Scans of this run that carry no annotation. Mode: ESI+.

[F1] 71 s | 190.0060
84.967 | 100; 86.103 | 33; 152.960 | 20; 121.974 | 19; 127.059 | 14; 134.953 | 12; 88.975 | 11; 127.984 | 11; 120.086 | 11; 106.012 | 10; 175.012 | 10; 88.962 | 10; 132.013 | 10; 130.013 | 9; 138.957 | 8; 156.978 | 8; 155.128 | 8; 170.965 | 8; 163.046 | 7; 132.985 | 7; 117.935 | 6; 122.962 | 6; 133.074 | 5

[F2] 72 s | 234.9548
234.955 | 100; 204.950 | 14; 188.930 | 7; 174.989 | 7; 203.939 | 6; 186.937 | 6; 84.963 | 6; 213.931 | 6; 201.938 | 5; 168.928 | 5; 98.980 | 5; 212.080 | 5; 191.024 | 5; 207.967 | 5; 192.963 | 4; 219.024 | 4; 167.920 | 4; 147.119 | 4; 169.934 | 4; 205.944 | 3; 138.104 | 3; 185.941 | 3; 215.924 | 3; 224.942 | 3; 216.939 | 3; 124.995 | 3; 179.951 | 3; 120.041 | 3

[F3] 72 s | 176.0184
84.965 | 100; 156.968 | 97; 79.005 | 37; 125.007 | 34; 97.015 | 33; 138.957 | 27; 88.964 | 24; 91.963 | 24; 88.030 | 21; 134.946 | 20; 139.004 | 19; 135.985 | 16; 152.965 | 16; 158.008 | 15; 170.964 | 15; 107.028 | 15; 151.816 | 14; 125.958 | 13; 131.013 | 13; 140.953 | 13; 155.978 | 12; 132.013 | 12; 158.972 | 12; 153.011 | 11; 85.951 | 11; 92.958 | 11; 94.969 | 11; 159.169 | 11

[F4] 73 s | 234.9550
234.955 | 100; 203.938 | 17; 216.942 | 14; 204.948 | 14; 201.921 | 11; 213.929 | 10; 198.937 | 10; 201.936 | 8; 117.029 | 7; 186.926 | 7; 137.012 | 6; 133.014 | 6; 174.988 | 6; 180.920 | 6; 206.949 | 6; 180.978 | 6; 195.914 | 6; 129.002 | 5; 200.932 | 5; 84.968 | 5; 185.926 | 5; 173.045 | 5; 205.008 | 5; 100.949 | 4; 175.922 | 4; 184.978 | 4; 97.978 | 4; 190.963 | 4

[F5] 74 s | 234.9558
234.954 | 100; 170.969 | 18; 216.941 | 16; 169.937 | 12; 201.926 | 11; 168.927 | 9; 103.962 | 8; 206.953 | 8; 84.970 | 7; 192.991 | 7; 187.015 | 6; 194.958 | 6; 89.001 | 6; 131.004 | 6; 194.126 | 6; 135.903 | 6; 149.015 | 6; 151.986 | 6; 80.975 | 6; 118.986 | 6; 185.930 | 6; 136.940 | 5; 188.987 | 5; 88.027 | 5; 105.052 | 5; 199.936 | 5; 157.954 | 5; 186.955 | 5

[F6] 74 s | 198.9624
174.979 | 100; 176.987 | 31; 194.996 | 24; 188.980 | 23; 84.969 | 13; 152.958 | 9; 192.984 | 8; 146.971 | 8; 170.966 | 8; 159.987 | 7; 102.960 | 7; 136.937 | 7; 193.966 | 7; 154.972 | 6; 198.964 | 6; 153.101 | 6; 144.970 | 6; 156.964 | 6; 131.978 | 5; 179.023 | 5; 110.062 | 5; 116.937 | 5; 138.956 | 5; 90.946 | 5; 95.020 | 4; 101.957 | 4; 124.957 | 4; 127.042 | 4

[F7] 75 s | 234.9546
234.958 | 100; 216.946 | 16; 171.937 | 14; 204.949 | 14; 186.938 | 12; 203.941 | 12; 168.928 | 10; 160.907 | 9; 205.941 | 9; 165.892 | 8; 201.070 | 8; 192.960 | 7; 221.925 | 7; 97.002 | 7; 145.009 | 7; 195.920 | 7; 142.036 | 7; 206.990 | 7; 183.914 | 6; 188.974 | 6; 207.049 | 6; 178.970 | 6; 189.009 | 6; 194.998 | 6; 198.940 | 6; 225.013 | 6; 167.906 | 6; 190.965 | 6

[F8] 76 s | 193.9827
84.967 | 100; 188.977 | 48; 102.978 | 30; 152.955 | 27; 119.007 | 26; 170.968 | 23; 107.053 | 21; 135.050 | 19; 174.994 | 16; 188.932 | 15; 100.997 | 13; 136.936 | 13; 124.996 | 13; 81.079 | 13; 186.995 | 13; 88.960 | 11; 176.937 | 11; 120.051 | 11; 176.989 | 11; 116.969 | 10; 149.079 | 10; 174.035 | 10; 178.926 | 10; 118.971 | 9; 130.988 | 9; 134.948 | 9; 175.123 | 8; 134.060 | 8

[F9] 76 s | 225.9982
174.988 | 100; 184.972 | 66; 156.979 | 52; 84.968 | 42; 118.951 | 32; 192.998 | 23; 115.988 | 21; 172.953 | 17; 153.973 | 15; 158.986 | 15; 164.966 | 14; 81.080 | 14; 157.984 | 13; 159.086 | 13; 102.978 | 13; 159.996 | 13; 181.141 | 12; 185.966 | 12; 115.946 | 12; 174.951 | 11; 179.979 | 11; 173.014 | 11; 188.973 | 11; 190.976 | 11; 92.956 | 11; 138.930 | 11; 140.983 | 11; 144.001 | 11

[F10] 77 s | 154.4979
142.991 | 100; 152.956 | 20; 133.987 | 15; 115.975 | 12; 97.004 | 10; 124.982 | 10; 135.014 | 10; 128.030 | 9; 95.017 | 8; 125.966 | 8; 136.986 | 8; 108.993 | 7; 149.996 | 7; 101.024 | 7; 104.002 | 7; 84.051 | 6; 123.003 | 6; 136.937 | 6; 85.992 | 6; 146.972 | 6; 94.998 | 6; 112.065 | 5; 115.010 | 5; 134.949 | 5; 85.089 | 5; 136.135 | 4; 143.094 | 4; 143.177 | 3

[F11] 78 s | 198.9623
174.979 | 100; 176.986 | 53; 84.967 | 36; 170.966 | 27; 192.992 | 23; 188.981 | 21; 194.998 | 18; 156.975 | 16; 90.956 | 15; 134.948 | 11; 175.974 | 10; 198.962 | 10; 79.992 | 9; 138.965 | 9; 79.004 | 9; 158.972 | 9; 152.955 | 9; 123.018 | 8; 159.029 | 8; 97.005 | 7; 85.021 | 7; 142.993 | 7; 140.965 | 6; 127.025 | 6; 120.957 | 6; 102.972 | 6; 89.942 | 5; 163.030 | 5

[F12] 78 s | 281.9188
263.907 | 100; 281.916 | 43; 203.942 | 20; 234.961 | 15; 227.892 | 14; 264.912 | 13; 245.888 | 13; 168.937 | 11; 261.915 | 10; 90.958 | 10; 239.905 | 10; 209.035 | 10; 83.093 | 9; 112.051 | 9; 185.927 | 9; 211.953 | 9; 231.917 | 9; 175.124 | 8; 179.031 | 8; 210.940 | 8; 248.948 | 8; 107.092 | 8; 172.927 | 8; 190.939 | 8; 204.998 | 8; 233.902 | 8; 120.088 | 7; 208.938 | 7

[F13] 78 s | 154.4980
142.989 | 100; 133.985 | 63; 104.002 | 34; 106.969 | 12; 118.922 | 10; 90.953 | 9; 134.946 | 9; 94.036 | 7; 127.021 | 6; 85.991 | 6; 94.997 | 6; 99.010 | 6; 147.040 | 6; 136.941 | 6; 110.979 | 6; 123.011 | 6; 101.031 | 5; 109.112 | 5; 77.013 | 5; 110.026 | 5; 91.956 | 4; 78.989 | 4; 95.019 | 4; 125.006 | 4; 142.095 | 4; 97.005 | 4; 143.074 | 4; 84.050 | 3

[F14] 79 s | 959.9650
959.972 | 100; 957.983 | 99; 559.929 | 22; 789.977 | 19; 377.946 | 17; 319.935 | 16; 102.985 | 15; 231.895 | 14; 682.778 | 14; 321.941 | 14; 97.911 | 14; 784.625 | 14; 439.129 | 13; 152.063 | 13; 922.016 | 13; 825.977 | 12; 211.965 | 12; 93.001 | 12; 254.975 | 12; 709.983 | 11; 735.157 | 11; 294.943 | 11; 575.002 | 11; 659.638 | 11; 678.982 | 10; 833.318 | 10; 317.929 | 9; 599.941 | 9

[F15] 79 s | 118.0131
104.002 | 100; 105.004 | 17; 94.997 | 14; 113.001 | 6; 100.951 | 4; 103.981 | 3

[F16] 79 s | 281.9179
263.907 | 100; 281.919 | 18; 227.889 | 14; 261.915 | 10; 170.965 | 9; 169.936 | 9; 245.900 | 8; 186.938 | 8; 203.944 | 7; 252.958 | 7; 116.993 | 7; 136.024 | 7; 128.970 | 7; 263.846 | 7; 265.907 | 7; 221.929 | 6; 131.986 | 6; 188.929 | 6; 239.947 | 6; 107.053 | 6; 134.971 | 6; 258.910 | 6; 114.960 | 6; 167.923 | 6; 177.013 | 6; 204.950 | 6; 222.992 | 6; 242.933 | 6

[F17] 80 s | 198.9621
174.978 | 100; 84.967 | 41; 176.985 | 36; 194.991 | 26; 102.976 | 17; 170.965 | 16; 175.977 | 13; 188.980 | 13; 146.969 | 13; 152.959 | 12; 156.974 | 12; 141.966 | 11; 192.984 | 11; 177.962 | 8; 82.074 | 7; 125.970 | 7; 158.978 | 7; 84.086 | 7; 161.033 | 6; 138.998 | 6; 182.939 | 5; 149.995 | 5; 161.962 | 5; 172.958 | 5; 134.944 | 5; 158.961 | 5; 172.008 | 5; 109.008 | 5

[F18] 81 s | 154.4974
104.005 | 100; 133.986 | 91; 142.990 | 78; 95.018 | 30; 134.945 | 21; 92.957 | 18; 118.015 | 15; 138.835 | 15; 94.995 | 14; 97.010 | 14; 109.021 | 14; 142.927 | 13; 128.990 | 12; 124.979 | 12; 97.964 | 12; 135.947 | 11; 136.934 | 10; 89.076 | 9; 86.011 | 9; 134.985 | 9; 74.983 | 9; 107.003 | 8; 126.097 | 7; 128.020 | 7

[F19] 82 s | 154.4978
142.992 | 100; 133.986 | 37; 140.991 | 12; 134.947 | 8; 113.028 | 8; 151.997 | 7; 124.976 | 7; 106.968 | 7; 94.996 | 7; 110.021 | 7; 124.058 | 7; 137.087 | 6; 83.068 | 6; 93.027 | 6; 104.006 | 6; 135.946 | 5; 97.004 | 5; 118.039 | 5; 152.958 | 5; 148.980 | 5; 99.049 | 5; 123.015 | 5; 136.951 | 5; 79.003 | 4; 84.967 | 4; 88.960 | 4; 128.956 | 4; 138.085 | 4

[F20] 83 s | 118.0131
104.003 | 100; 97.003 | 23; 94.999 | 21; 115.024 | 7; 112.994 | 7; 78.991 | 5; 91.058 | 5; 99.028 | 4; 104.054 | 4; 108.969 | 3

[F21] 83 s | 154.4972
142.989 | 100; 133.987 | 59; 104.005 | 30; 124.980 | 17; 134.950 | 14; 94.997 | 14; 100.952 | 9; 86.999 | 8; 135.006 | 8; 149.032 | 8; 97.999 | 7; 116.940 | 7; 105.007 | 6; 131.979 | 6; 118.926 | 6; 97.000 | 6; 134.102 | 6; 152.949 | 6; 74.983 | 6; 114.039 | 6; 82.036 | 5; 108.964 | 5; 85.038 | 5; 120.961 | 5; 140.984 | 5; 136.940 | 5; 113.007 | 4

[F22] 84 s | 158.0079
142.990 | 100; 133.985 | 36; 97.013 | 14; 124.979 | 13; 104.003 | 13; 125.009 | 12; 143.988 | 12; 97.003 | 11; 79.007 | 10; 107.000 | 8; 152.955 | 7; 90.955 | 7; 115.012 | 5; 144.989 | 5; 134.948 | 4; 94.997 | 4; 78.988 | 4

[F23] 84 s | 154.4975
142.990 | 100; 133.975 | 18; 104.003 | 17; 152.954 | 15; 82.044 | 14; 78.991 | 11; 136.935 | 10; 92.020 | 9; 115.979 | 9; 134.926 | 9; 124.980 | 8; 117.011 | 8; 113.007 | 8; 97.975 | 7; 110.984 | 7; 112.978 | 7; 100.949 | 7; 115.012 | 6; 82.022 | 5; 95.020 | 5; 97.002 | 5; 90.953 | 4; 138.042 | 4; 123.951 | 4

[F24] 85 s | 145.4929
142.991 | 100; 133.986 | 95; 124.982 | 25; 84.966 | 19; 142.955 | 17; 97.005 | 15; 104.001 | 15; 143.987 | 15; 99.028 | 9; 94.998 | 8; 106.966 | 8; 115.977 | 8; 134.944 | 8; 128.997 | 7; 128.122 | 7; 128.053 | 7; 85.970 | 6; 100.119 | 6; 138.993 | 6; 123.018 | 6; 81.042 | 6; 134.908 | 6; 86.106 | 5; 100.032 | 5

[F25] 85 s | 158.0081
142.990 | 100; 133.986 | 53; 104.002 | 19; 97.012 | 15; 79.005 | 13; 143.986 | 12; 125.007 | 10; 124.981 | 8; 90.955 | 7; 118.951 | 6; 134.985 | 5; 115.970 | 5; 106.997 | 4; 131.978 | 4; 144.982 | 4; 134.947 | 4; 106.972 | 4; 89.943 | 3; 138.940 | 3; 134.154 | 3; 113.972 | 3; 116.937 | 3

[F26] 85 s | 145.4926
142.989 | 100; 133.984 | 25; 84.968 | 14; 106.969 | 12; 104.004 | 12; 120.987 | 10; 134.139 | 7; 94.012 | 6; 102.052 | 5; 91.061 | 5; 102.977 | 5; 116.940 | 5; 82.021 | 4; 123.967 | 4; 133.934 | 4; 135.013 | 4; 143.990 | 4; 97.000 | 3; 119.024 | 3; 95.045 | 3

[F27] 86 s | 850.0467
807.998 | 100; 245.940 | 26; 675.976 | 25; 809.011 | 15; 247.932 | 13; 850.044 | 12; 175.992 | 11; 246.929 | 11; 807.927 | 11; 233.985 | 9; 451.951 | 9; 320.909 | 8; 95.017 | 8; 655.966 | 8; 563.969 | 7; 299.936 | 7; 319.939 | 7; 339.943 | 6; 524.780 | 6; 635.998 | 6; 442.001 | 5; 809.995 | 5; 526.979 | 5; 182.974 | 5; 317.932 | 5; 693.988 | 5; 185.951 | 5; 267.003 | 5

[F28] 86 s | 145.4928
142.989 | 100; 133.985 | 48; 104.001 | 17; 84.966 | 13; 124.981 | 8; 97.004 | 7; 143.991 | 6; 120.987 | 5; 86.081 | 4; 90.956 | 3; 112.996 | 3

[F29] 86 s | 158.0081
142.990 | 100; 133.986 | 57; 124.978 | 14; 97.013 | 13; 143.989 | 9; 104.002 | 8; 151.994 | 8; 79.005 | 7; 134.983 | 6; 106.999 | 5; 113.006 | 4; 125.011 | 4; 152.957 | 3; 145.984 | 3

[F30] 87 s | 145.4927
142.991 | 100; 133.986 | 51; 124.980 | 25; 104.002 | 22; 115.976 | 19; 143.988 | 14; 97.003 | 9; 102.980 | 7; 134.988 | 7; 84.966 | 7; 134.948 | 6; 128.053 | 6; 91.065 | 6; 135.983 | 5; 99.008 | 5; 118.974 | 5; 81.040 | 4; 94.999 | 4; 103.981 | 4; 139.000 | 4; 79.007 | 4; 115.008 | 4; 135.964 | 4; 85.971 | 3; 116.937 | 3; 116.970 | 3; 79.060 | 3; 100.086 | 3

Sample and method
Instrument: impact
Method: aqueous extract, LC-MS positive
Run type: pooled QC
Study: Leishmania major ear infection Apr 2017
